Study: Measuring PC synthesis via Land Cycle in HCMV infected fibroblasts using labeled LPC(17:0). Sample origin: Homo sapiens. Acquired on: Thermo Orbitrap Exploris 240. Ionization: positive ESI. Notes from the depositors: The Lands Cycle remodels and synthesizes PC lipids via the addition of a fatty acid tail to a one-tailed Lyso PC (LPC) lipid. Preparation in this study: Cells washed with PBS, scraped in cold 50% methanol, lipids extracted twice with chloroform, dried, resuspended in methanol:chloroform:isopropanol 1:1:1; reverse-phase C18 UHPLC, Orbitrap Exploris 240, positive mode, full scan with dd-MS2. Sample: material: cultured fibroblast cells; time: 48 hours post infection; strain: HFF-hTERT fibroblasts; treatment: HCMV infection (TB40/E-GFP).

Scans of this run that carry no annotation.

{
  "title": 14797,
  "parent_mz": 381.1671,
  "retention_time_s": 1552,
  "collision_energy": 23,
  "mz_values": [381.167, 53.995, 82.996, 51.045, 116.938, 323.030, 74.994],
  "intensity_values": [999, 66, 66, 63, 61, 54, 53]
}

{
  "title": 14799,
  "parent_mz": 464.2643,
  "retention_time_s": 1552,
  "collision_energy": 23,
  "mz_values": [424.853, 204.190, 160.140, 288.323, 196.968],
  "intensity_values": [999, 998, 984, 932, 876]
}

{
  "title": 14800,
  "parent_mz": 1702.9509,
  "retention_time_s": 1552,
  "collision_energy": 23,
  "mz_values": [878.335, 224.193, 412.568, 246.631],
  "intensity_values": [999, 917, 880, 803]
}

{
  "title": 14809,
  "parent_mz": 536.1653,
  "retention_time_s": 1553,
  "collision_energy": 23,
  "mz_values": [299.062, 415.036, 281.051, 350.304, 359.029, 503.109, 59.887, 327.830, 367.227, 89.958, 266.884, 236.856],
  "intensity_values": [999, 427, 410, 319, 315, 305, 280, 277, 272, 270, 248, 248]
}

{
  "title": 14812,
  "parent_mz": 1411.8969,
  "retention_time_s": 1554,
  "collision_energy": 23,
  "mz_values": [738.978, 557.264, 818.168, 1366.403, 1368.990],
  "intensity_values": [999, 884, 836, 818, 807]
}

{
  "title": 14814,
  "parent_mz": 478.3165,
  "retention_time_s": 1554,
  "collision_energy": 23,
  "mz_values": [367.942, 52.963, 50.978, 115.039],
  "intensity_values": [999, 971, 958, 895]
}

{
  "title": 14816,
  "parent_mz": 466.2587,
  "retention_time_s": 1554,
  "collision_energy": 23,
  "mz_values": [390.913, 81.072, 162.069, 275.871],
  "intensity_values": [999, 919, 916, 864]
}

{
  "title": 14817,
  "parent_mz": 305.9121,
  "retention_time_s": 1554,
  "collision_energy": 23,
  "mz_values": [173.932, 268.002, 269.764, 55.001, 79.998, 123.156],
  "intensity_values": [999, 900, 881, 868, 857, 841]
}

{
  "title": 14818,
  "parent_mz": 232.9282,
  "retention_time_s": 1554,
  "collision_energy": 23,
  "mz_values": [172.029, 144.066],
  "intensity_values": [999, 920]
}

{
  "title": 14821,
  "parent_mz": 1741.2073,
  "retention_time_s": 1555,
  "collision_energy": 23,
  "mz_values": [251.553, 182.068, 1480.156, 484.960, 414.000, 542.893, 441.380, 295.302, 344.164, 607.939, 592.230, 245.183, 523.706, 294.824, 605.921],
  "intensity_values": [999, 970, 920, 913, 905, 905, 872, 844, 838, 832, 832, 824, 810, 806, 788]
}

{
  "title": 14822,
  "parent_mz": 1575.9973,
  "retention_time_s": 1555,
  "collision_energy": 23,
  "mz_values": [677.003, 783.456, 233.779, 533.351, 172.736, 564.588, 427.899],
  "intensity_values": [999, 985, 964, 940, 902, 902, 837]
}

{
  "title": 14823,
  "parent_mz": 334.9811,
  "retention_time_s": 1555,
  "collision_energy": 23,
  "mz_values": [205.023, 262.230, 320.667, 193.059],
  "intensity_values": [999, 530, 453, 448]
}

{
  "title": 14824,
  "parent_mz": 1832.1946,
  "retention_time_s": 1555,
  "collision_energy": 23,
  "mz_values": [660.412, 1564.672, 196.264, 684.627, 168.841],
  "intensity_values": [999, 979, 929, 881, 805]
}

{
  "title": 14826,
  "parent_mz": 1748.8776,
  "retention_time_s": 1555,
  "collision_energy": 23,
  "mz_values": [202.089, 275.370, 297.093, 303.941, 161.237, 155.855, 181.652, 539.516, 191.452, 167.060],
  "intensity_values": [999, 686, 671, 666, 641, 608, 605, 591, 579, 555]
}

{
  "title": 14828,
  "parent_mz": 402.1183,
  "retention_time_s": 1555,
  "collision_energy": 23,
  "mz_values": [204.027, 135.088, 117.898, 237.241],
  "intensity_values": [999, 792, 714, 671]
}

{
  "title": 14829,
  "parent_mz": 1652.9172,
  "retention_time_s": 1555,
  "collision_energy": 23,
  "mz_values": [1052.560, 1022.325, 177.801, 517.196, 219.971, 219.986],
  "intensity_values": [999, 977, 968, 962, 912, 879]
}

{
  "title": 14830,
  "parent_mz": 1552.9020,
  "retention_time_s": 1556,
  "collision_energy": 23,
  "mz_values": [202.486, 1098.865, 891.971, 264.060, 532.358, 1333.824, 197.506, 1167.176, 176.956, 191.063, 741.018, 464.620, 487.879, 162.915, 238.234, 369.321, 271.584],
  "intensity_values": [999, 972, 926, 901, 885, 879, 878, 871, 863, 810, 806, 805, 798, 787, 781, 755, 754]
}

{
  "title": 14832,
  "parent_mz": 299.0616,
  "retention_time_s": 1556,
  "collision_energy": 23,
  "mz_values": [299.063, 165.090, 225.237, 70.065, 169.205],
  "intensity_values": [999, 968, 826, 759, 697]
}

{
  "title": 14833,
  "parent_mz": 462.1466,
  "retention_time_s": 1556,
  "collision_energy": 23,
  "mz_values": [202.089, 405.973, 230.118, 187.777, 81.092],
  "intensity_values": [999, 529, 515, 495, 465]
}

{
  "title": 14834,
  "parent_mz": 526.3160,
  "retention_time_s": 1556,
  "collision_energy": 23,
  "mz_values": [202.066, 110.964, 482.273, 353.047, 511.759, 307.050, 333.704, 82.086, 222.036, 151.013, 386.728, 69.080, 86.044],
  "intensity_values": [999, 760, 685, 659, 654, 641, 635, 626, 619, 613, 584, 564, 542]
}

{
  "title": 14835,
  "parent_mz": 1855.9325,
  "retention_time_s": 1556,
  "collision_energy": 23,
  "mz_values": [1429.518, 992.099, 156.684, 1379.018, 626.594, 278.308, 173.921, 867.439, 749.066, 479.451, 197.043, 517.381, 187.348],
  "intensity_values": [999, 964, 946, 850, 837, 825, 789, 777, 760, 720, 717, 706, 674]
}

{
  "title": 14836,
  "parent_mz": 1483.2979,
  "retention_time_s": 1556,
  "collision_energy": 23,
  "mz_values": [202.066, 665.573, 292.077, 303.807, 380.938, 631.843],
  "intensity_values": [999, 888, 845, 841, 836, 821]
}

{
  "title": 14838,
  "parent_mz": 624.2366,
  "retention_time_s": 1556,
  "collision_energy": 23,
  "mz_values": [239.094, 221.085, 295.104, 186.025, 146.817, 504.412, 118.092, 314.065, 89.024],
  "intensity_values": [999, 969, 776, 703, 631, 618, 615, 614, 578]
}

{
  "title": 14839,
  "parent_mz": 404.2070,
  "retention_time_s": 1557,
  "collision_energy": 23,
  "mz_values": [149.885, 85.887, 359.422, 330.989],
  "intensity_values": [999, 985, 957, 932]
}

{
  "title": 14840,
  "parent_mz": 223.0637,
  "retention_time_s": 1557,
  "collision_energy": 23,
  "mz_values": [223.064, 62.088, 56.007, 68.992],
  "intensity_values": [999, 83, 83, 71]
}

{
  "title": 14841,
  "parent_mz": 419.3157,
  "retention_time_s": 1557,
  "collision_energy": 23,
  "mz_values": [57.922, 59.915, 80.062, 139.036],
  "intensity_values": [999, 987, 980, 880]
}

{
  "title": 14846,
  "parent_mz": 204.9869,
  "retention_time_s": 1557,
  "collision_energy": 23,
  "mz_values": [204.987, 88.978, 65.038, 63.014, 167.989, 69.967, 163.112],
  "intensity_values": [999, 182, 94, 91, 90, 83, 77]
}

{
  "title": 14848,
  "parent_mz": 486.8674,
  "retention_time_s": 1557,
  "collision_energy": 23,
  "mz_values": [279.968, 81.923, 188.024, 74.096],
  "intensity_values": [999, 989, 972, 923]
}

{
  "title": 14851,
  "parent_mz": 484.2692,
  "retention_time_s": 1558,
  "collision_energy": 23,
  "mz_values": [484.274, 68.985, 384.382, 66.054, 141.075, 346.735, 346.004, 178.138],
  "intensity_values": [999, 751, 746, 708, 683, 664, 662, 661]
}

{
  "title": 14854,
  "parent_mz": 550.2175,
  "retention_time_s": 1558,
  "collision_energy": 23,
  "mz_values": [72.088, 164.966, 173.906, 95.132],
  "intensity_values": [999, 939, 932, 876]
}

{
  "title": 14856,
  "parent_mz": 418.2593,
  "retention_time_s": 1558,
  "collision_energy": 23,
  "mz_values": [322.956, 282.907, 283.689, 198.201, 128.835],
  "intensity_values": [999, 860, 775, 757, 711]
}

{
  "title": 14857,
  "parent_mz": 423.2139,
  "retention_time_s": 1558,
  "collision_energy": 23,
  "mz_values": [423.214, 343.412, 278.264, 69.910],
  "intensity_values": [999, 78, 72, 62]
}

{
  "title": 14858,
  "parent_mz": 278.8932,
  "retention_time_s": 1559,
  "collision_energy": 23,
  "mz_values": [216.756, 213.189, 239.090, 62.079],
  "intensity_values": [999, 976, 927, 891]
}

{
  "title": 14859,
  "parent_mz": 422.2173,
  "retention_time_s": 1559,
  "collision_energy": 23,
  "mz_values": [53.715, 141.936, 58.730, 63.334, 80.028, 84.293, 132.252, 57.920, 50.491, 52.326, 95.449, 114.234, 53.226, 119.663],
  "intensity_values": [999, 988, 941, 922, 917, 898, 874, 871, 865, 861, 846, 822, 809, 806]
}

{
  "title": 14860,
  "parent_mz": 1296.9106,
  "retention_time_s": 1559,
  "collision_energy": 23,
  "mz_values": [549.777, 364.997, 216.913, 338.931, 207.989, 273.882],
  "intensity_values": [999, 932, 873, 859, 855, 842]
}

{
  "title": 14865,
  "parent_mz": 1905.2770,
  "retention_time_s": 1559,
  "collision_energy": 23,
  "mz_values": [821.781, 186.591],
  "intensity_values": [999, 986]
}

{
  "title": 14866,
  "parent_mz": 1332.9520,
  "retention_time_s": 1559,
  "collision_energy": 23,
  "mz_values": [202.089, 1014.717, 353.163, 674.404, 521.690, 307.190, 294.015, 747.760, 445.432, 247.046, 1041.128],
  "intensity_values": [999, 590, 578, 554, 549, 535, 529, 529, 528, 524, 506]
}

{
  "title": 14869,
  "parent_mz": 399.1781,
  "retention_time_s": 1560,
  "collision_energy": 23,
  "mz_values": [399.178, 99.128, 96.006, 80.888],
  "intensity_values": [999, 22, 22, 22]
}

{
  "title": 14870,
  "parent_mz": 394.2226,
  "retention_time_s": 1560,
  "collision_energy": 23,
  "mz_values": [202.089, 58.011, 52.960, 100.949, 183.218],
  "intensity_values": [999, 555, 482, 466, 458]
}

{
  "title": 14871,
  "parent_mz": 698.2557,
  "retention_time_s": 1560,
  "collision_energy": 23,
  "mz_values": [295.103, 369.123, 239.095, 221.085, 322.781, 611.535, 194.232, 300.195, 110.021, 114.999],
  "intensity_values": [999, 605, 593, 499, 315, 296, 289, 284, 265, 252]
}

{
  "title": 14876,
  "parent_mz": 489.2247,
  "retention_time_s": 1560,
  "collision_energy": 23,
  "mz_values": [489.226, 202.089, 268.016, 146.110, 88.961, 297.333],
  "intensity_values": [999, 131, 92, 83, 76, 73]
}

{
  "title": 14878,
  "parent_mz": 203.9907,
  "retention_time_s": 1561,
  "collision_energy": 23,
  "mz_values": [203.991, 88.978, 68.907, 128.835],
  "intensity_values": [999, 141, 126, 116]
}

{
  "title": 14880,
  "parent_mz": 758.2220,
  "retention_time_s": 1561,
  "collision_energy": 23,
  "mz_values": [299.062, 429.089, 503.107, 355.070, 359.029, 281.051, 415.036, 239.095, 167.056, 149.045, 221.085, 225.043, 758.221, 295.103, 299.082, 430.091, 341.019, 107.967, 563.077, 510.043, 80.948],
  "intensity_values": [999, 565, 526, 416, 392, 378, 377, 128, 125, 118, 116, 112, 78, 74, 66, 59, 57, 50, 46, 44, 43]
}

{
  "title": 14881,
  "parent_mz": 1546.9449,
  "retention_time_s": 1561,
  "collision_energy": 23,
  "mz_values": [202.089, 1333.643, 158.446, 1206.506, 413.230, 306.020, 182.473, 663.340, 152.698, 155.875],
  "intensity_values": [999, 682, 679, 669, 633, 630, 579, 579, 548, 539]
}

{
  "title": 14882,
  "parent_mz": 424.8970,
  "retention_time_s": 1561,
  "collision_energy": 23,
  "mz_values": [69.385, 154.553, 55.164, 50.488, 57.134, 111.837, 116.768],
  "intensity_values": [999, 919, 896, 861, 850, 844, 811]
}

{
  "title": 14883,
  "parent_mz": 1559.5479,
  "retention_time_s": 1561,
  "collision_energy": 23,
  "mz_values": [1031.819, 176.921, 171.544, 285.260, 317.488, 634.990, 160.278, 177.967, 619.506, 202.327],
  "intensity_values": [999, 904, 902, 902, 885, 840, 827, 803, 781, 736]
}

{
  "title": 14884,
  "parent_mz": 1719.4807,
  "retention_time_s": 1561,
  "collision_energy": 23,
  "mz_values": [899.374, 153.690, 154.437, 850.306, 584.300, 541.364],
  "intensity_values": [999, 933, 925, 876, 866, 802]
}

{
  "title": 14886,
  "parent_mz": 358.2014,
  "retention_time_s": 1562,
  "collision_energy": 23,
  "mz_values": [157.062],
  "intensity_values": [999]
}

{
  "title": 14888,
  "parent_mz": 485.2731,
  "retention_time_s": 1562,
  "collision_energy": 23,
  "mz_values": [224.260, 114.926, 379.698, 58.058, 457.888, 122.850],
  "intensity_values": [999, 924, 915, 799, 797, 784]
}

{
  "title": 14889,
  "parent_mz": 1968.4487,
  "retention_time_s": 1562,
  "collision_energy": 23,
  "mz_values": [202.089, 1007.826, 591.014, 1745.680, 516.641, 239.673, 424.378, 526.790],
  "intensity_values": [999, 673, 525, 517, 513, 490, 478, 471]
}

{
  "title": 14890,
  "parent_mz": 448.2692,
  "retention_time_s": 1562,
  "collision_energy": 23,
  "mz_values": [77.900, 53.005, 362.027, 254.080, 105.107],
  "intensity_values": [999, 978, 968, 929, 793]
}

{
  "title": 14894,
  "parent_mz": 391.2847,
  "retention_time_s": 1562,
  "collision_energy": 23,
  "mz_values": [114.952, 282.967, 317.328, 134.855, 352.072],
  "intensity_values": [999, 921, 893, 838, 809]
}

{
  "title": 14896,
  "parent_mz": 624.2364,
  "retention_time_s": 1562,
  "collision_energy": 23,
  "mz_values": [114.988, 365.183, 584.486, 543.677, 394.030, 360.303],
  "intensity_values": [999, 835, 805, 800, 756, 751]
}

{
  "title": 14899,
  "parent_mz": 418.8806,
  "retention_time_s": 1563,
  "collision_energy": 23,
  "mz_values": [164.159, 95.965, 370.325, 79.027],
  "intensity_values": [999, 805, 793, 753]
}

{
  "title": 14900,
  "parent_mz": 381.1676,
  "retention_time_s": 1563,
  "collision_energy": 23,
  "mz_values": [381.167, 312.377, 149.980, 332.400, 114.052, 258.919],
  "intensity_values": [999, 62, 57, 49, 46, 45]
}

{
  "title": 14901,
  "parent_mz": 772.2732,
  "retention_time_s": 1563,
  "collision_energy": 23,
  "mz_values": [239.095, 369.124, 388.005, 666.655, 268.819, 83.105],
  "intensity_values": [999, 782, 737, 686, 632, 572]
}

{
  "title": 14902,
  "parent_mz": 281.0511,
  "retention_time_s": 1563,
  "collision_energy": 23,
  "mz_values": [281.052, 51.081],
  "intensity_values": [999, 587]
}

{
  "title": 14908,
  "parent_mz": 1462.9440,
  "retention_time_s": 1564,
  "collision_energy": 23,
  "mz_values": [1266.797, 207.109, 595.951, 918.617, 309.083, 151.808, 679.356, 290.157, 173.850, 493.900, 566.951],
  "intensity_values": [999, 904, 902, 838, 830, 807, 800, 787, 774, 768, 732]
}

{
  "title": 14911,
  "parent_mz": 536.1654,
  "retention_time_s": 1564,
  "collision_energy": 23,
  "mz_values": [299.061, 415.037, 503.111, 281.050, 533.069, 504.301, 241.751, 93.993, 525.402, 526.219, 506.075, 379.240],
  "intensity_values": [999, 701, 534, 342, 324, 312, 298, 281, 279, 265, 255, 255]
}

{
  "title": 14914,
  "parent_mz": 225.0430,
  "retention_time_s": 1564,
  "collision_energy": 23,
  "mz_values": [225.043, 69.042, 116.103],
  "intensity_values": [999, 254, 232]
}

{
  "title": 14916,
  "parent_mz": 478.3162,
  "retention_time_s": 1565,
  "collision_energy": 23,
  "mz_values": [341.372, 463.348, 178.967, 423.958, 208.873],
  "intensity_values": [999, 888, 834, 785, 759]
}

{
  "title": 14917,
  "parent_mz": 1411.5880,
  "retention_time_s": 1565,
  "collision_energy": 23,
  "mz_values": [1382.142, 1172.344, 692.197, 243.789, 302.019, 221.947, 162.180, 443.783],
  "intensity_values": [999, 757, 742, 695, 660, 639, 618, 601]
}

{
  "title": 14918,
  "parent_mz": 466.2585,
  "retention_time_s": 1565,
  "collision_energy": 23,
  "mz_values": [110.038, 228.941, 109.005, 155.168],
  "intensity_values": [999, 821, 814, 766]
}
